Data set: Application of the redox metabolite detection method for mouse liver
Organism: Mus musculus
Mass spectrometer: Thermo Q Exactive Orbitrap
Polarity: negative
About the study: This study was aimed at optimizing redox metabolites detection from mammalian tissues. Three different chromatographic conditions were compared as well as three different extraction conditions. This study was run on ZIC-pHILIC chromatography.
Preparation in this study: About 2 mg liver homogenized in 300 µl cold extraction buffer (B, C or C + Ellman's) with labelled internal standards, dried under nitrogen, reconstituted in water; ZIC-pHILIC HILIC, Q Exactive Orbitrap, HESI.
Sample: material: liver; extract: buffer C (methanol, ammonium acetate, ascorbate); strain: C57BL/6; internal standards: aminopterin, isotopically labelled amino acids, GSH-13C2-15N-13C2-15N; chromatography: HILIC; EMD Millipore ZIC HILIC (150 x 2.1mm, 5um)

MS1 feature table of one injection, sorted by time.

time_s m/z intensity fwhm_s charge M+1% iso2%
395 142.051 2.1e4 11 - - -
395 197.155 2.0e4 17 - - -
395 255.365 2.0e4 9 - - -
397 428.556 3.1e4 6 - - -
397 234.158 2.9e4 9 - - -
398 405.029 4.7e4 12 - - -
398 232.925 4.7e4 3 - - -
398 189.088 4.6e4 21 - - -
398 293.997 4.6e4 15 - - -
400 294.994 1.8e5 20 - - -
400 350.110 3.0e4 15 - - -
400 199.098 3.0e4 63 - - -
400 191.108 2.6e4 20 - - -
400 217.108 2.5e4 12 - - -
400 176.020 2.5e4 11 - - -
401 259.130 1.4e5 15 1 11 -
401 383.047 1.3e5 48 1 17 -
401 365.036 8.3e4 16 1 16 -
401 372.971 3.9e4 15 - - -
401 387.018 3.2e4 17 - - -
401 180.034 2.1e4 24 - - -
403 303.035 4.5e4 15 - - -
403 145.123 4.1e4 151 - - -
403 217.016 2.2e4 15 - - -
404 318.966 4.4e4 23 - - -
404 343.054 3.3e4 15 - - -
404 141.056 2.9e4 24 - - -
404 159.103 2.8e4 20 - - -
404 112.040 2.6e4 98 - - -
406 151.020 5.3e4 11 - - -
406 228.975 3.2e4 23 - - -
406 202.120 2.8e4 18 - - -
406 308.986 2.6e4 8 - - -
406 820.575 2.2e4 20 - - -
407 243.062 1.4e5 20 1 11 -
407 153.030 5.6e4 20 - - -
407 169.123 4.0e4 190 - - -
407 341.016 2.8e4 6 - - -
407 149.046 2.6e4 14 - - -
407 188.982 2.6e4 20 - - -
407 265.164 2.1e4 11 - - -
409 152.023 1.4e5 21 - - -
409 151.033 6.9e4 18 - - -
409 187.098 6.3e4 35 - - -
409 125.900 3.5e4 32 - - -
409 146.082 3.1e4 17 - - -
409 303.060 2.7e4 9 - - -
409 294.947 2.4e4 9 - - -
409 360.889 2.1e4 9 - - -
410 108.020 8.3e4 18 - - -
410 252.994 7.5e4 27 - - -
410 163.113 3.4e4 113 - - -
410 94.993 3.0e4 57 - - -
410 157.051 2.9e4 30 - - -
410 348.979 2.6e4 8 - - -
412 151.020 5.7e4 9 - - -
412 151.031 4.8e4 18 - - -
412 96.985 3.4e4 63 - - -
412 213.143 2.6e4 48 - - -
412 112.012 2.2e4 15 - - -
413 364.982 2.1e4 15 - - -
413 102.056 9.6e4 30 - - -
413 152.996 5.2e4 18 - - -
413 93.019 3.4e4 29 - - -
413 139.077 2.7e4 15 - - -
413 92.025 2.6e4 8 - - -
413 112.999 2.2e4 11 - - -
413 296.983 2.1e4 5 - - -
415 302.088 2.5e4 15 - - -
415 165.997 2.4e4 24 - - -
415 133.066 2.3e4 45 - - -
415 80.012 2.1e4 24 - - -
416 127.040 3.0e4 123 - - -
416 255.019 2.6e4 32 - - -
416 133.014 2.2e4 9 - - -
416 141.019 2.0e4 29 - - -
418 173.057 1.4e5 17 - - -
418 258.921 4.6e4 81 - - -
418 298.914 3.2e4 26 - - -
419 182.536 4.9e4 15 - - -
419 154.015 3.7e4 12 - - -
419 149.010 2.9e4 23 - - -
419 334.896 2.9e4 18 - - -
419 141.056 2.6e4 11 - - -
419 109.041 2.6e4 11 - - -
419 170.082 2.2e4 9 - - -
419 130.051 2.1e4 17 - - -
419 162.093 2.1e4 51 - - -
419 213.150 2.1e4 21 - - -
419 112.012 2.1e4 9 - - -
421 394.966 1.4e5 3 - - -
421 162.960 8.1e4 78 - - -
421 128.072 4.1e4 18 - - -
421 220.936 4.0e4 14 - - -
421 173.082 3.4e4 68 - - -
421 175.073 3.0e4 17 - - -
421 201.077 3.0e4 5 - - -
421 196.011 2.8e4 38 - - -
421 203.083 2.3e4 6 - - -
421 280.903 2.1e4 13 - - -
